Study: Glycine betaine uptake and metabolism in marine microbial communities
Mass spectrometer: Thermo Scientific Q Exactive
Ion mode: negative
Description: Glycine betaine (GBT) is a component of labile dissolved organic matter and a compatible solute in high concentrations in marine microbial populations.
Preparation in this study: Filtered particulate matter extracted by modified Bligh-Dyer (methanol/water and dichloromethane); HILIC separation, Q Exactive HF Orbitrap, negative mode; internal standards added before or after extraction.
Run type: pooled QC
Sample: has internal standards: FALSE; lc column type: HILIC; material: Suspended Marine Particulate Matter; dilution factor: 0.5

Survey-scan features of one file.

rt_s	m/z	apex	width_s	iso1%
105	133.0396	1.4e5	9	-
105	137.0346	1.3e5	22	-
106	60.8694	7.0e5	8	-
107	225.0891	1.7e5	9	-
107	184.0620	1.6e5	21	-
107	96.0079	1.3e5	7	-
107	164.0821	1.1e5	7	-
108	145.0509	9.2e5	24	-
108	121.0508	8.4e5	11	-
108	120.0555	8.4e5	10	-
108	163.0616	6.6e5	6	-
108	81.0446	6.6e5	5	-
108	134.0349	4.9e5	16	-
108	172.0620	3.1e5	23	-
108	76.9867	2.5e5	7	-
108	108.0554	2.2e5	23	-
108	202.0728	2.1e5	21	-
108	121.0395	1.9e5	27	-
108	173.0459	1.6e5	6	-
108	161.0824	1.6e5	26	-
108	161.0459	1.4e5	16	-
109	227.9602	2.2e5	13	-
110	162.9815	6.2e5	7	-
110	247.1703	2.6e5	5	-
110	227.2013	2.2e5	17	-
110	87.0075	1.4e5	37	-
110	128.0342	1.4e5	12	-
110	87.0188	1.1e5	12	-
111	61.0269	3.3e5	26	-
111	165.9782	3.3e5	8	-
112	205.1593	2.4e5	36	-
112	221.1544	1.6e5	4	-
113	199.1697	7.8e5	8	18
113	130.0399	6.9e5	11	-
113	245.9356	5.2e5	8	-
113	187.0618	2.3e5	24	-
113	88.0028	1.4e5	9	-
113	146.0349	1.4e5	7	-
113	215.1647	1.4e5	6	-
113	137.9394	1.4e5	12	-
113	203.0932	1.3e5	9	-
113	229.1443	1.1e5	8	-
113	89.0231	9.6e4	10	-
113	165.0401	9.1e4	6	-
114	118.0399	5.1e5	11	-
114	97.0395	3.2e5	29	-
114	122.9664	1.2e5	25	-
115	187.1332	3.2e5	8	-
115	157.0112	1.2e5	16	-
115	105.0446	5.5e5	13	-
115	185.1539	3.0e5	6	-
115	93.0081	1.7e5	10	-
115	89.0132	1.6e5	7	-
115	204.0886	1.4e5	9	-
116	67.0289	2.3e5	23	-
116	160.0507	1.6e5	15	-
116	188.0928	1.4e5	11	-
116	84.0191	1.3e5	15	-
116	217.1438	1.1e5	5	-
116	239.1058	9.0e4	11	-
118	82.0286	6.8e5	20	-
118	66.0085	4.0e5	18	-
118	177.0773	3.6e5	15	-
118	108.0191	3.0e5	11	-
118	162.0663	3.0e5	9	-
118	69.0081	2.5e5	14	-
118	135.0665	2.5e5	14	-
118	149.0458	2.5e5	12	-
118	165.0773	1.7e5	16	-
118	98.0346	1.7e5	9	-
118	104.0242	1.7e5	17	-
118	60.9734	1.5e5	18	-
118	239.1398	1.4e5	9	-
118	151.0617	9.8e4	13	-
118	185.0823	8.4e4	9	-
119	173.1175	7.0e5	8	-
119	107.0432	6.2e5	14	-
119	159.0667	4.5e5	23	-
119	253.1445	1.8e5	7	-
119	95.9789	1.4e5	39	-
119	239.0593	1.3e5	8	-
120	61.0269	3.2e5	4	-
120	110.0429	1.2e5	24	-
120	146.0544	8.2e4	11	-
121	61.0097	1.6e5	15	-
122	134.0349	4.5e5	6	-
122	141.0003	2.2e5	13	-
122	116.0242	1.9e5	6	-
122	154.0864	1.4e5	16	-
123	60.8695	7.9e5	8	-
123	215.0738	2.5e5	19	-
124	61.0358	3.6e5	46	-
124	231.9740	3.2e5	7	-
124	172.1417	1.5e5	8	-
124	88.0027	1.4e5	21	-
125	159.1018	2.8e5	7	-
126	115.0389	1.3e5	23	-
127	149.0085	1.9e5	5	-
127	227.1284	1.8e5	7	-
127	61.0367	1.4e5	8	-
128	148.0506	9.4e5	5	-
128	123.0552	9.4e5	5	-
128	165.0400	9.4e5	8	-
128	163.0616	8.9e5	4	-
128	159.0667	8.6e5	4	-
128	111.0552	8.5e5	4	-
128	131.0352	7.9e5	5	-
128	110.0347	7.8e5	4	-
128	150.0662	7.4e5	5	-
128	147.0666	7.4e5	5	-
128	186.0778	7.2e5	6	-
128	124.0505	7.2e5	4	-
128	118.0399	6.7e5	5	-
128	157.0511	6.4e5	7	-
128	65.9972	6.2e5	5	-
128	122.0347	6.2e5	7	-
128	99.0188	5.8e5	4	-
128	175.0616	5.7e5	7	-
128	138.0661	5.5e5	7	-
128	95.0238	5.1e5	5	-
128	173.0824	5.0e5	7	-
128	144.0556	5.0e5	4	-
128	213.9633	4.6e5	7	-
128	162.0664	4.5e5	6	-
128	172.0621	4.2e5	6	-
128	96.0555	4.1e5	23	-
128	74.0234	3.7e5	6	-
128	114.0184	3.4e5	5	-
128	112.9844	2.7e5	8	-
128	96.0079	2.4e5	20	-
128	188.0932	1.7e5	8	-
128	72.9919	1.4e5	21	-
128	102.0548	1.2e5	10	-
129	227.9565	2.2e5	28	-
129	111.0187	1.8e5	21	-
130	560.8758	2.1e5	4	-
130	60.9783	1.9e5	7	-
130	281.2483	1.4e5	9	-
130	137.9394	1.1e5	19	-
132	60.8696	6.7e5	11	-
132	100.0392	2.2e5	34	-
132	155.0704	1.2e5	7	-
132	228.9316	1.1e5	7	-
133	60.9668	7.9e5	5	-
133	311.1689	1.7e5	18	-
133	94.0383	1.2e5	7	-
134	61.0165	7.4e5	15	-
134	145.0860	5.5e5	6	-
134	61.0270	3.1e5	20	-
134	61.0104	1.9e5	6	-
134	185.1176	1.7e5	12	-
134	199.0064	1.5e5	6	-
134	128.0343	9.1e4	7	-
135	171.0667	8.7e5	5	-
135	163.0616	8.5e5	5	-
135	105.0446	8.4e5	7	-
135	118.0399	6.0e5	5	-
135	165.9629	4.5e5	9	-
135	173.0824	4.0e5	5	-
135	123.0665	3.3e5	6	-
135	187.0617	2.5e5	6	-
135	116.0243	2.1e5	13	-
135	104.0242	1.8e5	12	-
135	239.1057	1.3e5	7	-
136	61.0173	5.6e5	11	-
136	200.0017	1.6e5	9	-
136	201.0221	1.4e5	6	-
137	202.1232	6.2e5	6	-
137	170.0273	5.7e5	7	-
137	180.0327	1.6e5	6	-
137	89.0232	1.0e5	8	-
138	165.9782	2.3e5	8	-
138	92.0493	1.9e5	67	-
138	201.1491	1.9e5	7	-
138	117.0186	1.3e5	6	-
139	76.9867	4.8e5	5	-
139	137.0346	1.1e5	12	-
140	61.9981	1.9e5	9	-
140	171.0112	1.8e5	6	-
140	129.0546	1.7e5	13	-
140	175.0969	1.3e5	9	-
141	60.9667	7.4e5	6	-
141	245.1394	1.1e5	7	-
142	60.9770	1.8e5	7	-
142	100.0028	9.3e4	10	-
143	171.1019	5.0e5	13	-
143	60.9567	3.6e5	28	-
143	242.1760	3.0e5	8	-
143	193.0500	2.2e5	23	-
144	134.0059	8.4e5	6	-
144	146.0714	3.4e5	8	-
144	172.0620	2.5e5	10	-
144	139.0060	2.1e5	8	-
144	213.0727	1.7e5	18	-
144	202.0728	1.4e5	8	-
144	560.8753	1.4e5	10	-
144	111.0188	1.4e5	6	-
144	102.0548	1.4e5	21	-
145	149.0597	1.6e5	6	-
145	216.0887	1.4e5	7	-
